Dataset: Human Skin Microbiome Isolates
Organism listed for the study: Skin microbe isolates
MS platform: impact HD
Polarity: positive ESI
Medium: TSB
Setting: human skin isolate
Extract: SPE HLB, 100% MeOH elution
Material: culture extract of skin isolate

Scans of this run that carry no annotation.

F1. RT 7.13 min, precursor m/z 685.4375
vs (>50%): 685.4368
w (<5%): 519.2594

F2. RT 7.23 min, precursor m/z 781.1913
vs (>50%): 781.1904
m (5-20%): 172.9576
w (<5%): 116.1146 184.8682 228.9680 240.9522 284.8036 284.9960 300.0618 356.0655 587.5467 778.5284 779.5830

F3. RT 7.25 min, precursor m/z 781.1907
vs (>50%): 781.1890
m (5-20%): 116.1178
w (<5%): 124.0619 230.9243 240.9514 266.8744 356.0644 357.0586

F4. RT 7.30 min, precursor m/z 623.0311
vs (>50%): 540.0054 623.0309
s (20-50%): 393.9658 455.9851 475.9881 477.9825 558.0134
m (5-20%): 172.9597 184.8694 289.9349 290.9153 292.9132 329.9461 331.9456 351.9566 352.9426 353.9509 395.9583 413.9671 415.9625 457.9755 478.9873 541.0082 542.0076 621.4200
w (<5%): 167.9785 200.9347 619.4436

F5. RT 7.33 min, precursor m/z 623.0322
vs (>50%): 540.0024 623.0305
s (20-50%): 393.9639 477.9844 558.0162
m (5-20%): 104.9652 184.8682 240.9506 245.9208 247.9166 266.8793 287.9350 289.9290 290.9136 291.9231 329.9479 331.9423 333.9365 351.9518 353.9458 373.9552 413.9684 415.9651 455.9847 457.9810 475.9913 541.0170 621.4260

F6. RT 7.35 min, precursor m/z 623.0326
vs (>50%): 540.0051 623.0310
s (20-50%): 393.9656 475.9908 477.9824 558.0136
m (5-20%): 104.9647 158.9394 214.9527 245.9247 269.9253 287.9371 289.9305 290.9142 291.9247 311.9348 331.9444 333.9385 352.9389 395.9597 413.9684 415.9670 455.9810 457.9784 541.0038 559.0184 620.4443 621.4197

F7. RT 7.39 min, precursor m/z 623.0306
vs (>50%): 540.0029 623.0328
s (20-50%): 393.9654 455.9837 475.9867 477.9879 558.0116
m (5-20%): 184.8685 186.9745 204.9563 214.9525 240.9496 247.9186 254.9684 266.8770 269.9200 291.9282 331.9432 333.9440 353.9456 373.9532 395.9634 413.9747 415.9638 416.9517 457.9721 541.0114 559.0111

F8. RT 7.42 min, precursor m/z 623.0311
vs (>50%): 540.0026 623.0297
s (20-50%): 393.9637 475.9900 477.9857 541.0073 558.0143
m (5-20%): 104.9638 184.8679 186.9748 200.9337 214.9502 252.8586 284.8008 287.9370 289.9315 311.9358 331.9388 351.9572 353.9471 373.9560 413.9693 415.9651 455.9852 457.9810 553.4583 620.4069 621.4132

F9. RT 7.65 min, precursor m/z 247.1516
vs (>50%): 124.0611
s (20-50%): 148.0630
m (5-20%): 107.0339 165.0922
w (<5%): 176.9916 189.0931

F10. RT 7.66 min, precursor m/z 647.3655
vs (>50%): 647.3618
w (<5%): 104.9642 158.9439 172.9588 184.8709 214.9514 240.9549 268.9872 499.3739 644.5323 645.3411 645.5047 645.5734

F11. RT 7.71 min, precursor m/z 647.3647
vs (>50%): 647.3642
w (<5%): 90.9462 104.9660 158.9408 172.9568 177.0284 184.8684 186.9767 200.9341 226.9335 240.9526 254.9658 519.2662 645.3575 645.4931

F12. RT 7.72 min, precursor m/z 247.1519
vs (>50%): 124.0615
s (20-50%): 148.0645
m (5-20%): 107.0320 125.0630 165.0914
w (<5%): 83.0286

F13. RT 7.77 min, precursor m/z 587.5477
vs (>50%): 587.5476
s (20-50%): 519.2589
m (5-20%): 520.2601
w (<5%): 64.9417 90.9450 104.9641 128.9294 132.9615 158.9414 172.9599 176.9898 181.0665 184.8705 214.9442 240.9507 315.1805 346.7781 497.2791 498.2790 521.2623 585.3712 585.4641 585.5273

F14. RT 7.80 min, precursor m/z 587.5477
vs (>50%): 587.5477
s (20-50%): 519.2579
m (5-20%): 520.2639
w (<5%): 90.9470 104.9645 156.9631 166.9843 172.9581 176.9929 184.8706 186.9747 200.9341 214.9515 240.9518 438.1872 474.3143 521.2610 585.4441 585.5234

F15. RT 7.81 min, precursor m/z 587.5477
vs (>50%): 587.5483
s (20-50%): 519.2584
m (5-20%): 520.2601
w (<5%): 90.9448 104.9645 158.9444 172.9578 176.9928 184.8678 186.9786 200.9343 217.0591 240.9581 299.1170 343.2090 521.2626 584.8149 585.4432 585.5334

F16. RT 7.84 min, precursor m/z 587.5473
vs (>50%): 587.5479
s (20-50%): 519.2571
m (5-20%): 520.2609
w (<5%): 71.9484 90.9467 104.9643 123.0153 158.9397 172.9593 176.9953 184.8716 186.9745 200.9308 214.9510 240.9515 301.1975 419.2500 474.3141 521.2687 537.2659 583.8929 585.4450 585.5217

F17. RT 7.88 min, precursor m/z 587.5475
vs (>50%): 519.2587 587.5483
m (5-20%): 172.9579 520.2620
w (<5%): 104.9662 123.0151 134.9747 158.9453 176.9893 184.8683 186.9739 519.3471 521.2621 522.2656 585.3669 585.4597 585.5214

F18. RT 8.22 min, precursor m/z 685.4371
vs (>50%): 685.4367

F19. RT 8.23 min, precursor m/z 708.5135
vs (>50%): 495.2621 551.3253 607.3900 663.4547
s (20-50%): 496.2649 552.3290 608.3958 664.4586
m (5-20%): 439.1994 440.2075 497.2704 553.3318 609.3977 665.4616
w (<5%): 104.9631 134.9764 158.9420 172.9577 186.9792 226.9353 240.9474 254.9655 383.1371 498.2743 610.4004 705.3828 705.4291 708.5146

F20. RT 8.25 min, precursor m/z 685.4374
vs (>50%): 685.4373

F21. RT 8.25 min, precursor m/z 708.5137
vs (>50%): 495.2625 551.3257 607.3907 663.4533
s (20-50%): 496.2664 552.3292 608.3937 664.4579
m (5-20%): 439.1972 440.2031 497.2690 553.3325 609.3949 665.4628
w (<5%): 90.9473 158.9448 172.9588 196.9751 214.9502 240.9493 254.9644 363.1625 383.1317 495.2011 610.3993 705.3884 705.4925 708.5078

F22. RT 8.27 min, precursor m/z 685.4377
vs (>50%): 685.4370

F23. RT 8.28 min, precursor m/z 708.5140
vs (>50%): 495.2636 551.3264 607.3901 663.4544
s (20-50%): 439.1961 496.2665 552.3281 608.3944 664.4588
m (5-20%): 440.2006 497.2695 553.3293 609.3959 665.4648
w (<5%): 64.9423 104.9630 158.9400 172.9575 186.9741 383.1345 441.2052 495.1851 496.2167 610.4062 666.4686 705.3835 705.4985

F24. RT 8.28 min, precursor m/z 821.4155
vs (>50%): 685.4371 686.4406
m (5-20%): 687.4446
w (<5%): 688.4452 703.4462

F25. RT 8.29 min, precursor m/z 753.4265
vs (>50%): 685.4370 686.4412
m (5-20%): 88.0817 687.4455
w (<5%): 688.4477 703.4420

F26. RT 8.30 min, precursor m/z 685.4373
vs (>50%): 685.4373

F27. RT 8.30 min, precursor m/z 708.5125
vs (>50%): 495.2624 551.3275 607.3901
s (20-50%): 439.1985 496.2658 552.3318 608.3940 663.4547 664.4583
m (5-20%): 440.2018 497.2679 553.3341 609.3983 665.4597
w (<5%): 214.9465 254.9652 363.1683 383.1295 498.2623 705.5092

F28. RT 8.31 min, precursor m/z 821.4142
vs (>50%): 685.4370
s (20-50%): 686.4401
m (5-20%): 687.4428
w (<5%): 688.4496 703.4507

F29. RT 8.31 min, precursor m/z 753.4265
vs (>50%): 685.4379
s (20-50%): 686.4406
m (5-20%): 88.0817 687.4437
w (<5%): 688.4471

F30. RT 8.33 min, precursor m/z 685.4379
vs (>50%): 685.4376
